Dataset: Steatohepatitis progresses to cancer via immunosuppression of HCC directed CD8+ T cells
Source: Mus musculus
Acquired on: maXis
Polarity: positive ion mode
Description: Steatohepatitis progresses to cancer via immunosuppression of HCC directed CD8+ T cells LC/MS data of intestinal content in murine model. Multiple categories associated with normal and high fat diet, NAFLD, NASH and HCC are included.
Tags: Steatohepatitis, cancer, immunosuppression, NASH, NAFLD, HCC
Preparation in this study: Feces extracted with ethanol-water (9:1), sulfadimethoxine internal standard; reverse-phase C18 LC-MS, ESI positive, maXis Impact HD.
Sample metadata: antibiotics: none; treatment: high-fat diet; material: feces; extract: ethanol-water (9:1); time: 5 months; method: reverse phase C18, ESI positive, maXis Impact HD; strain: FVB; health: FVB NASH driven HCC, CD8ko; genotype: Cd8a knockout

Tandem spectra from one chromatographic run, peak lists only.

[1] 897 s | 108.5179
m_z = { 77.9993, 86.0071, 87.0042, 90.9475, 95.0135, 96.0097, 97.0102, 97.9532, 99.9479, 100.9461, 105.0148 };
relInt = { 894, 1306, 10000, 853, 639, 4263, 516, 248, 1927, 264, 537 };

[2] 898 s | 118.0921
m_z = { 74.9376, 76.9331, 85.9463, 92.9453, 92.9997, 94.9451, 95.0307, 105.9339, 105.9476, 106.0228, 107.9492, 108.9645, 113.9630, 115.9690 };
relInt = { 2500, 3529, 4707, 6471, 5000, 2795, 3825, 3088, 4118, 4266, 2648, 5000, 10000, 3529 };

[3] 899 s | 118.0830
m_z = { 74.9383, 76.9307, 85.9422, 92.9432, 93.0016, 94.0127, 94.9421, 95.9507, 99.9525, 100.9440, 102.9387, 103.0221, 103.9560, 108.9602, 113.9664, 115.9637, 116.0915, 118.0866 };
relInt = { 1343, 625, 440, 440, 602, 1573, 787, 533, 880, 648, 555, 949, 741, 833, 2778, 1991, 741, 10000 };

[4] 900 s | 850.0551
m_z = { 175.9873, 234.9586, 250.9405, 316.8128, 316.9520, 427.2180, 451.9540, 471.9682, 472.9460, 509.0595, 530.0946, 543.9641, 563.9721, 603.6653, 642.0389, 675.9857, 702.2215, 712.4841, 745.2054, 763.5214, 771.9271, 795.9039, 796.7605, 802.4423, 803.1154, 807.9990, 809.0082, 850.0651 };
relInt = { 1387, 1188, 1188, 1633, 1188, 1387, 4158, 1188, 1188, 1287, 2030, 3862, 1188, 1486, 1782, 4209, 1287, 1238, 1534, 1188, 1584, 1486, 1534, 1337, 1387, 10000, 1436, 2228 };
